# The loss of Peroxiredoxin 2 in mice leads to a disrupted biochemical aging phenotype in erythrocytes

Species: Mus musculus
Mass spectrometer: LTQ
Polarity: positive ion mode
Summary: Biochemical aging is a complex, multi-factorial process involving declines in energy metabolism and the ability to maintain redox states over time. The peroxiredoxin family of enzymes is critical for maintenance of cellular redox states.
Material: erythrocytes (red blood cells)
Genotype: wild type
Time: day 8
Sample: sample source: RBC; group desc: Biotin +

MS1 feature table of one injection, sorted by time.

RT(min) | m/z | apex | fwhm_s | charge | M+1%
2.74 | 483.8 | 2.7e4 | 2 | - | -
2.74 | 306.0 | 2.3e4 | 2 | - | -
2.74 | 477.7 | 2.2e4 | 2 | - | -
2.74 | 386.5 | 1.3e4 | 2 | - | -
2.74 | 619.8 | 1.2e4 | 2 | - | -
2.74 | 379.9 | 1.2e4 | 2 | - | -
2.74 | 405.8 | 1.1e4 | 3 | - | -
2.74 | 487.3 | 9.6e3 | 3 | - | -
2.74 | 429.8 | 8.6e3 | 3 | - | -
2.74 | 590.0 | 7.8e3 | 3 | - | -
2.74 | 456.0 | 7.3e3 | 3 | - | -
2.74 | 364.2 | 7.3e3 | 4 | - | -
2.75 | 593.8 | 4.8e4 | 2 | 1 | 35
2.75 | 259.4 | 2.3e4 | 3 | - | -
2.75 | 499.9 | 1.9e4 | 2 | 1 | 53
2.75 | 347.8 | 1.7e4 | 2 | - | -
2.75 | 380.9 | 1.7e4 | 2 | - | -
2.75 | 273.1 | 1.6e4 | 15 | - | -
2.75 | 511.9 | 1.5e4 | 2 | - | -
2.75 | 507.8 | 1.1e4 | 2 | - | -
2.75 | 592.6 | 1.1e4 | 3 | - | -
2.75 | 368.8 | 1.1e4 | 3 | - | -
2.75 | 316.8 | 1.0e4 | 3 | - | -
2.75 | 388.0 | 1.0e4 | 3 | - | -
2.75 | 339.1 | 9.2e3 | 4 | - | -
2.75 | 374.2 | 8.4e3 | 3 | - | -
2.75 | 294.1 | 8.0e3 | 14 | - | -
2.75 | 457.9 | 7.3e3 | 3 | - | -
2.75 | 489.1 | 7.3e3 | 3 | - | -
2.75 | 497.9 | 4.2e4 | 2 | - | -
2.75 | 333.9 | 1.8e4 | 3 | - | -
2.75 | 412.8 | 1.8e4 | 4 | - | -
2.75 | 345.1 | 1.8e4 | 2 | - | -
2.75 | 369.6 | 1.2e4 | 2 | - | -
2.75 | 307.9 | 1.2e4 | 4 | - | -
2.75 | 651.1 | 8.6e3 | 3 | - | -
2.75 | 357.1 | 7.4e3 | 4 | - | -
2.75 | 420.0 | 7.4e3 | 4 | - | -
2.76 | 330.9 | 3.1e4 | 4 | - | -
2.76 | 309.1 | 7.5e3 | 6 | - | -
2.76 | 335.0 | 7.5e3 | 5 | - | -
2.77 | 312.0 | 9.6e3 | 4 | - | -
2.77 | 426.1 | 7.4e3 | 4 | - | -
2.78 | 272.1 | 2.2e4 | 5 | - | -
2.78 | 328.0 | 1.2e4 | 3 | - | -
2.78 | 274.1 | 1.1e4 | 3 | - | -
2.79 | 430.3 | 5.7e4 | 2 | 1 | 32
2.79 | 190.1 | 2.1e4 | 13 | - | -
2.79 | 394.4 | 2.0e4 | 4 | - | -
2.79 | 162.1 | 2.0e4 | 12 | - | -
2.80 | 258.0 | 9.8e3 | 11 | - | -
2.81 | 252.1 | 2.8e4 | 2 | - | -
2.81 | 257.1 | 2.3e4 | 2 | - | -
2.81 | 270.1 | 1.9e4 | 2 | - | -
2.81 | 233.3 | 1.7e4 | 10 | - | -
2.81 | 412.0 | 1.5e4 | 6 | 1 | 36
2.82 | 560.1 | 2.2e4 | 2 | 1 | 25
2.82 | 318.1 | 1.4e4 | 3 | - | -
2.82 | 341.2 | 1.0e4 | 1 | - | -
2.82 | 547.1 | 8.2e3 | 2 | 1 | 23
2.82 | 340.2 | 2.2e4 | 2 | - | -
2.82 | 339.1 | 1.3e4 | 3 | - | -
2.83 | 411.2 | 1.7e4 | 14 | - | -
2.83 | 139.1 | 1.6e4 | 12 | - | -
2.83 | 500.1 | 1.2e4 | 3 | 1 | 33
2.83 | 243.1 | 1.1e4 | 9 | - | -
2.85 | 228.1 | 1.3e4 | 10 | - | -
2.85 | 407.3 | 8.9e3 | 7 | - | -
2.86 | 178.1 | 2.8e4 | 12 | - | -
2.86 | 288.0 | 1.2e4 | 8 | - | -
2.86 | 418.4 | 9.2e3 | 2 | - | -
2.87 | 121.1 | 4.2e4 | 11 | - | -
2.87 | 416.2 | 1.1e4 | 2 | - | -
2.89 | 194.1 | 3.0e4 | 6 | - | -
2.89 | 211.0 | 2.1e4 | 7 | - | -
2.89 | 107.1 | 1.2e4 | 47 | - | -
2.89 | 126.2 | 8.6e3 | 11 | - | -
2.90 | 101.3 | 1.1e4 | 7 | - | -
2.91 | 177.0 | 2.0e4 | 12 | - | -
2.91 | 144.2 | 1.3e4 | 25 | - | -
2.91 | 409.8 | 7.8e3 | 5 | - | -
2.92 | 348.1 | 1.8e4 | 3 | - | -
2.92 | 364.3 | 1.0e4 | 3 | - | -
2.92 | 242.1 | 1.0e4 | 11 | - | -
2.92 | 381.9 | 7.7e3 | 2 | - | -
2.93 | 364.9 | 3.6e4 | 2 | 1 | 25
2.93 | 347.2 | 2.5e4 | 2 | - | -
2.93 | 220.0 | 1.3e4 | 13 | - | -
2.93 | 417.3 | 1.3e4 | 11 | - | -
2.93 | 410.3 | 8.2e3 | 8 | - | -
2.93 | 415.3 | 9.9e3 | 3 | - | -
2.94 | 303.3 | 1.7e4 | 3 | - | -
2.94 | 527.1 | 9.0e3 | 4 | 1 | 27
2.94 | 275.2 | 7.6e3 | 6 | - | -
2.95 | 303.9 | 3.9e4 | 2 | 1 | 34
2.95 | 639.8 | 3.5e4 | 2 | - | -
2.95 | 486.0 | 3.3e4 | 3 | - | -
2.95 | 266.0 | 3.0e4 | 2 | - | -
2.95 | 268.0 | 2.7e4 | 3 | - | -
2.95 | 305.8 | 2.1e4 | 3 | - | -
